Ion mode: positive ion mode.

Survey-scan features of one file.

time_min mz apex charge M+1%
12.62 219.989 5.7e1 - -
12.62 100.957 3.6e1 - -
12.63 276.051 7.3e1 - -
12.63 114.957 3.8e1 - -
12.63 639.276 2.8e1 - -
12.63 140.950 3.5e1 - -
12.63 313.904 2.3e1 - -
12.64 430.241 3.3e1 - -
12.65 174.960 2.4e1 - -
12.65 506.168 2.4e1 - -
12.66 113.014 3.5e1 - -
12.66 141.956 2.3e1 - -
12.67 205.083 5.1e1 - -
12.67 284.906 3.7e1 - -
12.67 278.045 3.5e1 - -
12.68 279.156 8.4e1 - -
12.70 505.168 6.0e1 - -
12.70 381.078 3.9e1 - -
12.72 638.271 2.4e1 - -
12.73 504.165 3.6e1 - -
12.73 106.907 2.8e1 - -
12.73 281.045 2.3e1 - -
12.74 139.987 7.7e1 - -
12.75 205.085 3.1e1 - -
12.75 113.012 2.7e1 - -
12.76 156.986 2.5e1 - -
12.76 137.965 2.4e1 - -
12.78 186.980 6.8e1 - -
12.78 391.285 2.9e1 - -
12.79 229.139 2.5e1 - -
12.79 228.230 2.4e1 - -
12.79 504.174 3.9e1 - -
12.79 605.094 2.5e1 - -
12.81 313.898 2.5e1 - -
12.81 156.991 2.5e1 - -
12.82 409.270 4.3e1 - -
12.82 140.948 2.7e1 - -
12.83 284.911 3.1e1 - -
12.84 732.555 3.0e1 - -
12.84 430.234 2.5e1 - -
12.84 407.254 2.4e1 - -
12.84 133.932 2.4e1 - -
12.84 504.170 4.2e1 - -
12.84 183.960 2.4e1 - -
12.85 605.089 2.6e1 - -
12.87 337.259 2.6e1 - -
12.88 603.086 2.4e1 - -
12.89 391.278 3.3e1 - -
12.89 140.953 3.3e1 - -
12.89 284.906 3.0e1 - -
12.90 133.977 3.2e1 - -
12.90 657.287 4.4e1 - -
12.92 279.159 2.3e1 - -
12.93 154.966 2.9e1 - -
12.95 141.985 3.2e1 - -
12.95 297.082 2.5e1 - -
12.96 673.282 2.5e1 1 44
12.96 108.907 2.5e1 - -
12.96 245.880 5.2e1 - -
12.96 408.259 3.7e1 - -
12.96 156.988 2.5e1 - -
12.97 114.958 2.6e1 - -
12.98 244.887 2.5e1 - -
12.99 113.015 4.4e1 - -
12.99 409.267 4.3e1 - -
12.99 112.516 4.0e1 - -
12.99 656.273 2.6e1 - -
13.01 640.281 2.6e1 - -
13.01 311.251 2.3e1 - -
13.02 284.912 3.9e1 - -
13.04 177.053 7.4e1 - -
13.04 245.876 5.0e1 - -
13.05 141.981 3.6e1 - -
13.05 463.300 2.3e1 - -
13.06 689.289 2.4e1 - -
13.07 223.985 3.6e1 - -
13.07 100.959 3.1e1 - -
13.07 391.277 2.3e1 - -
13.07 673.276 2.3e1 - -
13.07 187.924 2.3e1 - -
13.07 140.994 8.5e1 - -
13.09 657.286 5.5e1 - -
13.10 114.958 2.9e1 - -
13.12 311.255 2.5e1 - -
13.13 244.883 2.5e1 - -
13.13 108.514 2.4e1 - -
13.14 140.949 2.8e1 - -
13.14 546.401 2.5e1 - -
13.15 391.276 3.1e1 - -
13.15 108.907 2.8e1 - -
13.16 141.988 2.6e1 - -
13.16 447.250 2.3e1 - -
13.17 354.269 5.7e1 - -
13.17 261.219 2.7e1 - -
13.17 297.082 2.3e1 - -
13.17 507.326 2.5e1 - -
13.18 133.975 4.1e1 - -
13.18 103.959 2.6e1 - -
13.18 137.963 2.5e1 - -
13.18 156.992 2.3e1 - -
13.20 142.990 3.6e1 - -
13.20 311.259 2.6e1 - -
13.22 100.955 3.3e1 - -
13.22 187.927 3.0e1 - -
13.23 689.274 2.9e1 - -
13.23 335.151 2.7e1 - -
13.23 770.461 2.3e1 - -
13.23 186.981 5.9e1 1 17
13.25 392.267 3.3e1 - -
13.26 637.257 3.2e1 - -
13.27 391.279 3.4e1 - -
13.27 613.479 2.5e1 - -
13.28 638.268 3.8e1 - -
13.28 671.271 3.7e1 - -
13.28 114.956 2.9e1 - -
13.29 673.276 3.4e1 - -
13.29 100.959 2.5e1 - -
13.30 690.275 2.4e1 - -
13.31 284.906 3.8e1 - -
13.33 839.490 2.5e1 - -
13.33 261.221 2.5e1 - -
13.34 673.285 4.7e1 - -
13.35 142.988 3.8e1 - -
13.36 638.264 3.0e1 - -
13.36 183.962 2.8e1 - -
13.36 671.264 2.7e1 - -
13.36 672.290 2.5e1 - -
13.36 617.408 2.4e1 - -
13.37 637.267 2.7e1 - -
13.37 634.426 2.6e1 - -
13.38 392.268 4.8e1 - -
13.38 615.406 4.1e1 - -
13.38 599.413 3.1e1 - -
13.39 633.403 5.3e1 - -
13.39 141.987 3.3e1 - -
13.39 140.993 7.5e1 - -
13.40 673.289 4.4e1 1 60
13.40 244.880 2.8e1 - -
13.40 313.898 2.7e1 - -
13.40 335.255 2.7e1 - -
13.40 199.171 2.4e1 - -
13.41 656.275 5.2e1 - -
13.41 732.553 3.5e1 - -
13.42 655.276 7.2e1 - -
13.42 425.219 2.9e1 - -
13.43 657.288 9.3e1 - -
13.43 102.507 2.4e1 - -
13.45 690.278 2.5e1 - -
13.45 100.958 2.8e1 - -
13.45 383.326 2.4e1 - -
13.45 108.515 2.3e1 - -
13.46 689.287 4.6e1 - -
13.47 656.276 5.0e1 - -
13.47 199.173 2.5e1 - -
13.47 381.238 2.5e1 - -
13.47 672.278 2.4e1 - -
13.47 311.255 2.4e1 - -
13.48 615.403 4.7e1 - -
13.48 133.973 3.9e1 - -
13.49 640.280 6.9e1 - -
13.49 673.281 5.0e1 - -
13.49 600.410 3.1e1 - -
13.50 616.407 4.2e1 - -
13.50 103.960 2.4e1 - -
13.50 141.981 3.2e1 - -
13.50 634.424 3.0e1 - -
13.51 671.267 3.4e1 - -
13.51 106.907 2.8e1 - -
13.54 655.266 5.0e1 - -
13.54 617.417 4.3e1 1 40
13.54 599.414 4.0e1 - -
13.56 113.014 3.7e1 - -
13.56 600.423 3.5e1 - -
13.56 631.397 2.4e1 - -
13.56 633.414 6.0e1 1 61
13.56 608.250 3.5e1 - -
13.56 383.246 2.8e1 - -
13.58 111.519 5.7e1 - -
13.58 732.553 4.5e1 - -
13.58 336.319 2.8e1 - -
13.59 607.252 8.6e1 - -
13.59 317.208 3.1e1 - -
13.61 615.410 5.0e1 - -
13.61 186.979 4.8e1 - -
13.61 641.287 2.6e1 - -
13.62 245.878 5.6e1 - -
13.62 662.431 3.1e1 - -
13.63 839.501 2.8e1 - -
13.63 328.263 2.5e1 - -
13.63 102.506 2.4e1 - -
13.64 524.370 3.5e1 - -
13.64 689.292 3.2e1 - -
13.65 311.249 2.4e1 - -
13.66 655.273 5.5e1 - -
13.66 633.405 3.5e1 - -
13.66 336.325 3.0e1 - -
13.66 297.080 2.3e1 - -
13.67 657.282 4.2e1 - -
13.70 617.413 3.4e1 - -
13.72 608.262 3.4e1 1 40
